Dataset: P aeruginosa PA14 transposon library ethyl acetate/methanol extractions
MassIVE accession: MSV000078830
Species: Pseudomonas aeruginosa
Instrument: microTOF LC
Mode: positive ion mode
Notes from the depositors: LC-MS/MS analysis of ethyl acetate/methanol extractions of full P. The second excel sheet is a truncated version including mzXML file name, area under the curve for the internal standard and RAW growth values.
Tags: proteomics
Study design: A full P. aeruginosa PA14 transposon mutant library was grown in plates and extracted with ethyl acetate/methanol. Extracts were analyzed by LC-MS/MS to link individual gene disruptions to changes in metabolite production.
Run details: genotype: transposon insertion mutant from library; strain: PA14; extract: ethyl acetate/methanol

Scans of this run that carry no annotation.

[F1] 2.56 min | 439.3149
> 50 %:
229.156 / 326.210
10–50 %:
183.152 / 211.146 / 327.214
≤ 10 %:
70.066 / 86.099 / 98.060 / 116.071 / 230.159

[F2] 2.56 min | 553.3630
> 50 %:
212.106 / 229.157
10–50 %:
184.109 / 211.146 / 309.147 / 325.186 / 440.256
≤ 10 %:
230.159 / 267.135 / 343.202

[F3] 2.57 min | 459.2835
> 50 %:
263.141 / 360.192
10–50 %:
70.066 / 98.061 / 169.138 / 197.125 / 229.156 / 264.148 / 348.184 / 361.191

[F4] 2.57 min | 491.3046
> 50 %:
229.157 / 245.130
10–50 %:
136.078 / 235.149
≤ 10 %:
120.085 / 154.076 / 217.137 / 230.160 / 246.131 / 263.142

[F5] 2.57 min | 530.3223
> 50 %:
155.083 / 229.157
10–50 %:
127.089 / 128.086 / 183.116 / 217.135 / 230.160 / 245.137 / 286.177 / 384.236

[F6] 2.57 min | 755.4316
> 50 %:
212.106 / 229.157 / 440.253
10–50 %:
167.088 / 213.110 / 230.157 / 309.148 / 316.159 / 343.198 / 441.253

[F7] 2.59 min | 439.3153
> 50 %:
229.157 / 326.210
10–50 %:
183.152 / 211.147 / 230.159 / 327.211
≤ 10 %:
70.067 / 86.098 / 98.061 / 126.056

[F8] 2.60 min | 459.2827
> 50 %:
263.143 / 360.190
10–50 %:
169.137 / 195.117 / 197.132 / 229.151 / 264.143
≤ 10 %:
70.066 / 348.200 / 361.197

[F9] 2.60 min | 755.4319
> 50 %:
212.106 / 229.157 / 440.251
10–50 %:
184.110 / 230.159 / 316.152 / 441.251 / 527.251
≤ 10 %:
309.150 / 343.202

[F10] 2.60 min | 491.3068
> 50 %:
229.157
10–50 %:
136.079 / 235.147 / 344.179
≤ 10 %:
70.068 / 120.085 / 217.142 / 227.105 / 236.153 / 263.144

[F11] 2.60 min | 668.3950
> 50 %:
212.108 / 229.156
10–50 %:
184.108 / 195.080 / 201.123 / 213.107 / 230.159 / 309.146 / 343.199 / 440.250

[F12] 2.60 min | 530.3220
> 50 %:
229.155
10–50 %:
120.088 / 127.092 / 155.082 / 183.154 / 217.137 / 245.136 / 268.169 / 284.139 / 383.223

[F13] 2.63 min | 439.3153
> 50 %:
229.157 / 326.210
10–50 %:
70.066 / 183.151 / 211.145 / 230.161 / 327.209
≤ 10 %:
86.098 / 98.060 / 212.149

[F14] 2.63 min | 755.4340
> 50 %:
212.105 / 229.157 / 440.252
10–50 %:
184.111 / 441.255
≤ 10 %:
203.067 / 213.106 / 316.151 / 413.201 / 527.249

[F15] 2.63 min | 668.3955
> 50 %:
212.107 / 229.156
10–50 %:
195.072 / 201.128 / 230.160 / 309.154 / 440.249 / 441.254
≤ 10 %:
167.088 / 231.160

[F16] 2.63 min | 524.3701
> 50 %:
169.136 / 197.131
10–50 %:
116.074 / 170.141 / 185.167 / 213.162 / 310.212 / 312.193 / 326.211
≤ 10 %:
183.152

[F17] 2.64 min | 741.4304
> 50 %:
230.115
10–50 %:
155.085 / 217.129 / 245.126 / 252.139 / 337.226 / 365.221 / 484.290 / 512.289 / 513.292

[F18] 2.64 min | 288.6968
> 50 %:
110.075 / 223.159
10–50 %:
83.064 / 93.048 / 116.074 / 178.138 / 183.154 / 206.133 / 251.153
≤ 10 %:
70.067

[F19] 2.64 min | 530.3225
> 50 %:
229.156
10–50 %:
127.086 / 155.084 / 211.149 / 217.139 / 230.161 / 245.128 / 286.177 / 302.147 / 383.229

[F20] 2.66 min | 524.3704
> 50 %:
169.136 / 197.130
10–50 %:
86.099 / 116.074 / 170.137 / 185.168 / 213.158 / 229.154 / 310.211 / 312.193

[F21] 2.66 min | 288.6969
> 50 %:
110.075 / 178.136 / 223.157
10–50 %:
86.097 / 111.079 / 116.078 / 138.064 / 224.157 / 234.125 / 251.157

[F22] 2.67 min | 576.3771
> 50 %:
183.149 / 211.147 / 223.157 / 251.155
10–50 %:
110.073 / 138.072 / 178.141 / 184.151 / 229.158 / 326.208

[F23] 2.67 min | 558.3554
> 50 %:
263.141 / 360.194
10–50 %:
361.200
≤ 10 %:
70.068 / 171.151 / 199.147 / 229.153 / 264.143 / 327.209 / 344.183

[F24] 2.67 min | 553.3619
> 50 %:
229.155 / 326.210
10–50 %:
183.153 / 200.145
≤ 10 %:
167.121 / 228.138 / 230.163 / 263.143 / 327.212 / 344.176

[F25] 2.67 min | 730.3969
> 50 %:
244.168
10–50 %:
217.135 / 226.157 / 245.162 / 340.132 / 488.288
≤ 10 %:
70.064 / 129.102 / 147.116 / 489.276

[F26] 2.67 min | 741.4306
> 50 %:
211.147 / 230.119 / 512.274
10–50 %:
70.066 / 152.081 / 183.153 / 293.156 / 337.225 / 365.226 / 484.285

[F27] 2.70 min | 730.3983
> 50 %:
244.169
10–50 %:
217.137 / 226.159 / 340.136
≤ 10 %:
129.105 / 147.115 / 245.162 / 391.236 / 459.208 / 488.288

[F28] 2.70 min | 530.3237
> 50 %:
229.157
10–50 %:
127.089 / 155.083 / 217.133 / 230.160 / 245.129 / 284.145 / 286.176 / 302.153 / 383.231

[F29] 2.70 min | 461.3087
> 50 %:
263.141 / 360.192
10–50 %:
155.087 / 169.132 / 264.151 / 361.198 / 364.226
≤ 10 %:
156.073 / 159.098 / 251.140

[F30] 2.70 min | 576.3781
> 50 %:
183.152 / 211.147 / 223.159 / 251.153
10–50 %:
178.136 / 212.150 / 224.163 / 229.159 / 326.208 / 461.291

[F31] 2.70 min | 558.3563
> 50 %:
263.142 / 360.194
10–50 %:
264.147 / 361.195
≤ 10 %:
126.061 / 171.154 / 195.117 / 199.148 / 229.157 / 326.212

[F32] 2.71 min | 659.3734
> 50 %:
344.183
10–50 %:
169.101 / 199.111 / 227.103 / 229.124 / 245.121 / 298.160 / 316.167 / 345.188
≤ 10 %:
491.249

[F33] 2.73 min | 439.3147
> 50 %:
183.151 / 211.146
10–50 %:
86.098 / 116.074 / 184.156 / 212.148 / 229.157 / 326.209
≤ 10 %:
70.066 / 230.161

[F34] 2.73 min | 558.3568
> 50 %:
263.142 / 360.193
10–50 %:
264.146 / 361.197
≤ 10 %:
70.068 / 126.057 / 166.090 / 171.151 / 195.116 / 199.147

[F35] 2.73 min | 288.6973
> 50 %:
110.075 / 223.157
10–50 %:
111.078 / 116.075 / 178.137 / 251.151
≤ 10 %:
70.067 / 86.097 / 206.129 / 252.159

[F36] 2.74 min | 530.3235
> 50 %:
229.155
10–50 %:
120.087 / 127.088 / 155.082 / 217.137 / 230.163 / 286.179 / 302.155 / 383.228
≤ 10 %:
245.127

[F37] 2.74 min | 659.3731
> 50 %:
344.182
10–50 %:
141.105 / 169.100 / 199.109 / 227.106 / 345.185 / 491.249
≤ 10 %:
217.136 / 229.119 / 316.165

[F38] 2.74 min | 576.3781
> 50 %:
211.147 / 223.156 / 251.153
10–50 %:
110.073 / 178.137 / 183.151 / 229.157 / 252.150 / 326.208
≤ 10 %:
212.150

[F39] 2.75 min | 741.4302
> 50 %:
230.117
10–50 %:
155.085 / 183.148 / 217.134 / 252.135 / 337.227 / 365.218 / 484.293 / 512.284 / 513.295

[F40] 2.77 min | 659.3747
> 50 %:
344.183
10–50 %:
141.104 / 169.099 / 199.109 / 227.105 / 229.119 / 345.186
≤ 10 %:
120.085 / 316.165 / 491.251

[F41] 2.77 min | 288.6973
> 50 %:
110.074 / 178.137 / 223.157
10–50 %:
116.073 / 179.137 / 251.155
≤ 10 %:
70.069 / 93.046 / 95.064 / 206.133

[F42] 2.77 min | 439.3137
> 50 %:
183.151 / 211.147
10–50 %:
229.156 / 326.209
≤ 10 %:
86.099 / 116.071 / 120.081 / 167.124 / 184.156 / 324.230

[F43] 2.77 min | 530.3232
> 50 %:
229.156
10–50 %:
127.088 / 155.085 / 217.133 / 230.159 / 286.180 / 383.234
≤ 10 %:
268.161 / 284.140 / 302.148

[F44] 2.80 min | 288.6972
> 50 %:
110.073 / 178.137 / 223.158
10–50 %:
70.065 / 95.061 / 116.072 / 224.161 / 251.153
≤ 10 %:
111.077 / 206.131

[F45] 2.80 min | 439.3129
> 50 %:
183.150 / 211.146 / 229.157 / 326.208
10–50 %:
70.068 / 116.077 / 184.160 / 212.158 / 230.167 / 327.210

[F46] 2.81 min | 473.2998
> 50 %:
229.156
10–50 %:
217.135 / 230.159
≤ 10 %:
183.146 / 211.148 / 218.128 / 245.133 / 249.146 / 263.140 / 341.140

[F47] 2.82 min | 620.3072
> 50 %:
217.135 / 245.131
10–50 %:
116.074 / 185.095 / 218.139 / 229.150 / 246.128 / 261.084 / 263.139 / 360.193

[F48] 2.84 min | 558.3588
> 50 %:
263.142 / 360.194
10–50 %:
264.145 / 361.196
≤ 10 %:
171.153 / 195.115 / 362.196

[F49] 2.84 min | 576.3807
> 50 %:
183.153 / 211.148 / 223.157 / 251.153
10–50 %:
110.073 / 178.137 / 224.165 / 252.159 / 326.210 / 461.287

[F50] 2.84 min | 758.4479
> 50 %:
344.182
10–50 %:
217.134 / 227.104 / 245.133 / 345.185 / 588.300
≤ 10 %:
199.113 / 229.118 / 247.129 / 268.167

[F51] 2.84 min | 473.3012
> 50 %:
217.135 / 229.156
10–50 %:
183.151 / 230.154 / 245.125
≤ 10 %:
199.091 / 218.137 / 263.140 / 372.681 / 376.217

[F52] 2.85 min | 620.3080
> 50 %:
217.135 / 245.128
10–50 %:
70.066 / 102.053 / 183.154 / 233.098 / 246.136 / 261.090 / 263.134 / 360.193

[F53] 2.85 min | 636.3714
> 50 %:
233.133 / 261.127
10–50 %:
120.080 / 234.135 / 262.125 / 279.138 / 358.212 / 376.189
≤ 10 %:
116.073 / 136.080

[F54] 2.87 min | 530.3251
> 50 %:
229.158
10–50 %:
127.090 / 155.084 / 230.159
≤ 10 %:
120.084 / 217.136 / 274.159 / 284.141 / 302.153 / 383.231

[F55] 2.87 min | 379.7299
> 50 %:
217.137 / 245.129
10–50 %:
70.065 / 120.087 / 143.119 / 183.118 / 199.112 / 227.107 / 229.119 / 268.167

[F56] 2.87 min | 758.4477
> 50 %:
344.184
10–50 %:
217.137 / 227.106 / 245.131 / 268.168 / 345.186 / 588.304
≤ 10 %:
199.111 / 229.123 / 589.309

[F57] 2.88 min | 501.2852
> 50 %:
230.116
10–50 %:
136.078 / 155.085 / 183.150 / 213.090 / 229.100 / 252.134 / 261.129 / 337.225 / 338.225

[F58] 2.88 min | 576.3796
> 50 %:
211.148 / 223.157 / 251.153
10–50 %:
110.073 / 116.074 / 178.135 / 183.151 / 212.149 / 229.157 / 326.209

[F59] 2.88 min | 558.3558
> 50 %:
263.144 / 360.193
10–50 %:
264.145 / 361.192
≤ 10 %:
167.123 / 171.150 / 183.154 / 195.117 / 199.149 / 229.157

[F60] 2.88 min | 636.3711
> 50 %:
233.132 / 261.131
10–50 %:
120.086 / 136.080 / 234.131 / 279.136 / 358.218 / 376.190 / 377.194
≤ 10 %:
116.074

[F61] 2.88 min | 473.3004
> 50 %:
229.157
10–50 %:
70.065 / 183.145 / 217.133 / 230.156
≤ 10 %:
169.107 / 229.247 / 235.119 / 293.203 / 376.216

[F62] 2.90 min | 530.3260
> 50 %:
229.158
10–50 %:
127.089 / 155.084
≤ 10 %:
217.136 / 230.161 / 274.154 / 284.142 / 302.152

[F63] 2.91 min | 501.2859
> 50 %:
230.117
10–50 %:
70.066 / 133.062 / 136.080 / 155.082 / 183.155 / 213.090 / 233.128 / 337.221 / 365.214

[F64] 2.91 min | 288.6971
> 50 %:
110.074 / 178.137 / 223.157
10–50 %:
116.070 / 224.161 / 251.152
≤ 10 %:
83.060 / 121.045 / 206.131 / 207.129

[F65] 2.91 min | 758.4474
> 50 %:
344.182
10–50 %:
199.109 / 217.135 / 227.104 / 229.146 / 268.167 / 345.185 / 588.303
≤ 10 %:
169.098 / 245.127

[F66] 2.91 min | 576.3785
> 50 %:
110.072 / 183.148 / 211.147 / 223.158 / 251.151 / 326.212
10–50 %:
178.142 / 229.159 / 324.225 / 461.292

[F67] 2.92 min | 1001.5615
> 50 %:
230.116 / 337.223 / 594.323
10–50 %:
155.084 / 245.131 / 252.138 / 261.125 / 338.225 / 365.214 / 595.331

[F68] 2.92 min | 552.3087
> 50 %:
229.156 / 439.200
10–50 %:
183.147 / 223.155 / 230.162 / 296.141 / 342.146 / 351.686 / 411.194 / 440.203

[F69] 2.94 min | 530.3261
> 50 %:
229.157
10–50 %:
127.089 / 155.083
≤ 10 %:
70.066 / 120.083 / 183.152 / 217.136 / 230.160 / 284.141 / 302.154

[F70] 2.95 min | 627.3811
> 50 %:
383.230
10–50 %:
217.133 / 229.156 / 230.151 / 231.763 / 244.131 / 245.126 / 263.151 / 286.177 / 481.272

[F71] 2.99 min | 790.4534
> 50 %:
229.157 / 383.229
10–50 %:
136.079 / 155.082 / 261.123 / 286.183 / 384.232 / 390.185 / 530.288 / 562.266

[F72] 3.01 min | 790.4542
> 50 %:
229.156 / 383.229
10–50 %:
217.132 / 233.130 / 261.125 / 286.178 / 287.188 / 384.224 / 408.188 / 530.303

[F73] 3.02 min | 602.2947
> 50 %:
217.136
10–50 %:
116.078 / 120.082 / 167.081 / 215.082 / 218.137 / 229.155 / 245.132 / 263.139 / 340.131

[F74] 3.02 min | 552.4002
> 50 %:
211.146 / 229.155
10–50 %:
136.076 / 183.149 / 212.150 / 230.152 / 245.122 / 301.196 / 324.232 / 337.223

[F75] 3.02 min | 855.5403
> 50 %:
360.194
10–50 %:
197.129 / 263.141 / 298.178 / 361.199 / 397.246 / 496.316 / 497.317
≤ 10 %:
296.199 / 299.192

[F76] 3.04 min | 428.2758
> 50 %:
298.177
10–50 %:
70.070 / 169.135 / 197.128 / 199.111 / 263.141 / 296.200 / 299.186 / 300.186 / 397.243

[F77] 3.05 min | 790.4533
> 50 %:
229.156 / 383.230
10–50 %:
155.082 / 217.137 / 233.132 / 245.131 / 261.124 / 286.179 / 384.232 / 408.191

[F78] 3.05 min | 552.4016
> 50 %:
211.146 / 229.156
10–50 %:
183.151
≤ 10 %:
184.156 / 212.147 / 230.156 / 322.168 / 324.222 / 421.282 / 464.231

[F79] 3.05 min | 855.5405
> 50 %:
360.196
10–50 %:
263.143 / 298.180 / 361.198 / 397.246 / 496.314
≤ 10 %:
296.197 / 369.248 / 398.253 / 497.315

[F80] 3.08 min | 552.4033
> 50 %:
211.148 / 229.156
10–50 %:
183.152
≤ 10 %:
70.067 / 184.154 / 212.148 / 230.162 / 306.224 / 324.235 / 439.297

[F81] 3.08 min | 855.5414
> 50 %:
360.194
10–50 %:
263.144 / 298.180 / 361.192 / 397.247 / 496.312
≤ 10 %:
169.136 / 296.200 / 369.256 / 398.247

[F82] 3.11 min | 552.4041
> 50 %:
211.147 / 229.156
10–50 %:
183.151 / 324.225
≤ 10 %:
70.067 / 86.099 / 212.147 / 230.161 / 306.215 / 342.238

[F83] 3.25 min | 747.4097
> 50 %:
233.132
10–50 %:
86.102 / 261.127 / 262.134 / 376.192 / 377.218 / 469.237
≤ 10 %:
216.123 / 239.147 / 299.148

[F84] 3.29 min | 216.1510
> 50 %:
159.072
10–50 %:
95.081 / 130.065 / 158.066 / 160.077 / 172.076 / 184.078
≤ 10 %:
76.931 / 118.056 / 146.070

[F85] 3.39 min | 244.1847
> 50 %:
159.072
10–50 %:
142.001 / 160.070 / 168.089 / 184.078 / 198.094 / 212.103 / 220.862 / 242.163
≤ 10 %:
158.054

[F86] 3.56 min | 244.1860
> 50 %:
159.070 / 172.080 / 184.073
10–50 %:
81.071 / 122.058 / 131.077 / 160.079 / 173.083 / 180.173 / 242.155

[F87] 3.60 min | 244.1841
> 50 %:
159.069
10–50 %:
160.071 / 172.077 / 184.077 / 185.078 / 242.157
≤ 10 %:
84.042 / 130.067 / 156.176 / 161.077

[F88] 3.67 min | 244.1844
> 50 %:
159.070 / 172.075
10–50 %:
184.077 / 186.090 / 242.151
≤ 10 %:
131.070 / 145.055 / 173.081 / 185.082 / 210.075

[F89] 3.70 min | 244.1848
> 50 %:
159.069 / 172.076
10–50 %:
160.072 / 173.081 / 184.075 / 242.158
≤ 10 %:
120.045 / 158.058 / 175.067 / 185.084

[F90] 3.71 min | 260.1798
> 50 %:
159.071 / 175.064 / 186.092
10–50 %:
130.079 / 131.062 / 133.055 / 145.047 / 152.038 / 176.068 / 198.093

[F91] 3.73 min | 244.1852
> 50 %:
159.069 / 172.077
10–50 %:
160.075 / 173.086 / 184.078 / 242.157
≤ 10 %:
130.072 / 158.064 / 185.087 / 186.093

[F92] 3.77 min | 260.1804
> 50 %:
159.069 / 162.054 / 172.076 / 175.062
10–50 %:
146.062 / 147.071 / 163.061 / 176.068 / 186.093 / 188.071

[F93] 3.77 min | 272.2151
> 50 %:
159.067
10–50 %:
160.069 / 172.077 / 184.075 / 186.096 / 270.183
≤ 10 %:
145.055 / 168.083 / 173.092 / 185.089

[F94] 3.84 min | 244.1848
> 50 %:
159.070 / 172.078
10–50 %:
160.074 / 184.076 / 185.084 / 242.156
≤ 10 %:
92.066 / 158.062 / 173.088 / 198.093

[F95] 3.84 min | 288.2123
> 50 %:
270.187
10–50 %:
159.071 / 271.189
≤ 10 %:
160.079 / 172.080 / 182.094 / 185.086 / 188.068 / 247.127 / 286.178

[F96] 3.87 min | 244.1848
> 50 %:
159.070 / 172.078
10–50 %:
160.072 / 173.087 / 184.080 / 185.087
≤ 10 %:
130.066 / 158.059 / 186.084 / 242.157

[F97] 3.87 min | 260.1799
> 50 %:
159.068 / 175.064
10–50 %:
144.043 / 146.065 / 147.065 / 158.060 / 160.069 / 172.074 / 186.092 / 258.183

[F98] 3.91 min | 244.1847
> 50 %:
159.071 / 172.078
10–50 %:
158.061 / 160.075 / 184.077 / 185.082 / 242.156
≤ 10 %:
130.065 / 173.083 / 186.093

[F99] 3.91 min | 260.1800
> 50 %:
175.065
10–50 %:
146.063 / 158.067 / 159.071 / 160.073 / 162.060 / 172.075 / 173.083 / 188.076 / 199.095

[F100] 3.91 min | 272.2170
> 50 %:
159.070 / 172.075 / 184.077 / 185.088 / 270.184
10–50 %:
132.086 / 168.085 / 173.083 / 183.163 / 209.069

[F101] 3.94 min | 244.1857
> 50 %:
159.071
10–50 %:
160.074 / 172.078 / 173.083 / 184.077
≤ 10 %:
130.067 / 158.063 / 185.085 / 186.094 / 242.157

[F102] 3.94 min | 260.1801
> 50 %:
158.064 / 159.072 / 175.065
10–50 %:
146.059 / 147.070 / 160.075 / 176.064 / 188.074 / 207.056 / 258.178

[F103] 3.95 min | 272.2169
> 50 %:
159.072 / 184.077 / 270.186
10–50 %:
158.062 / 160.072 / 172.075 / 185.087 / 186.086
≤ 10 %:
188.069 / 203.104

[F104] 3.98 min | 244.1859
> 50 %:
159.070
10–50 %:
160.074 / 172.079 / 173.083
≤ 10 %:
130.068 / 158.061 / 184.075 / 186.092

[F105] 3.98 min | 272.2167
> 50 %:
270.186
10–50 %:
158.062 / 159.071 / 160.074 / 172.078 / 173.083 / 184.077 / 185.084 / 186.090 / 198.092

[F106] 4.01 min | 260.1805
> 50 %:
159.070 / 172.078 / 175.064
10–50 %:
146.059 / 162.056 / 173.081 / 176.074 / 186.093 / 188.070 / 258.188

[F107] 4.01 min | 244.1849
> 50 %:
159.069 / 172.077
10–50 %:
130.072 / 160.074 / 173.080 / 181.064 / 184.074 / 185.091 / 186.046
≤ 10 %:
179.003

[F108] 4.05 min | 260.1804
> 50 %:
159.070 / 175.065
10–50 %:
146.065 / 147.066 / 158.064 / 160.071 / 162.056 / 172.078 / 186.094 / 188.071

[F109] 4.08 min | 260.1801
> 50 %:
175.064
10–50 %:
146.064 / 147.068 / 159.068 / 162.057 / 172.078 / 176.068 / 186.089 / 188.073 / 258.187

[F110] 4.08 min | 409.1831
> 50 %:
81.071 / 210.223 / 239.098 / 246.116 / 311.938 / 329.202 / 343.274
10–50 %:
265.067 / 407.116

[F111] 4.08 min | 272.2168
> 50 %:
172.076 / 270.186
10–50 %:
159.070 / 160.070 / 173.076 / 184.079 / 185.087 / 186.095
≤ 10 %:
158.062 / 198.100

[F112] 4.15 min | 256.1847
> 50 %:
159.069 / 172.079 / 186.059
10–50 %:
160.064 / 185.089 / 188.078 / 197.126 / 198.090 / 209.946 / 235.065

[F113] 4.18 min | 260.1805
> 50 %:
175.065
10–50 %:
146.062 / 147.071 / 176.069 / 188.073 / 258.185
≤ 10 %:
159.072 / 172.078 / 186.061 / 189.075

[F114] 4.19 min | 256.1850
> 50 %:
172.079 / 185.088
10–50 %:
159.070 / 168.081 / 173.079 / 175.071 / 184.081 / 186.065 / 188.069 / 200.100

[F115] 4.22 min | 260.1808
> 50 %:
175.064
10–50 %:
146.061 / 147.070 / 159.070 / 176.068 / 188.072 / 258.186
≤ 10 %:
130.066 / 148.070 / 189.076

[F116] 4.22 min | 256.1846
> 50 %:
159.072 / 172.077 / 186.058
10–50 %:
130.065 / 147.066 / 160.075 / 175.067 / 184.082 / 185.086 / 188.072

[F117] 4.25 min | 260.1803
> 50 %:
175.064 / 258.186
10–50 %:
146.062 / 147.067 / 159.070 / 172.076 / 188.072
≤ 10 %:
160.075 / 176.070 / 189.082

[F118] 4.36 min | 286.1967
> 50 %:
159.067 / 284.208
10–50 %:
158.067 / 160.077 / 172.076 / 173.083 / 175.064 / 183.069 / 186.065 / 198.090
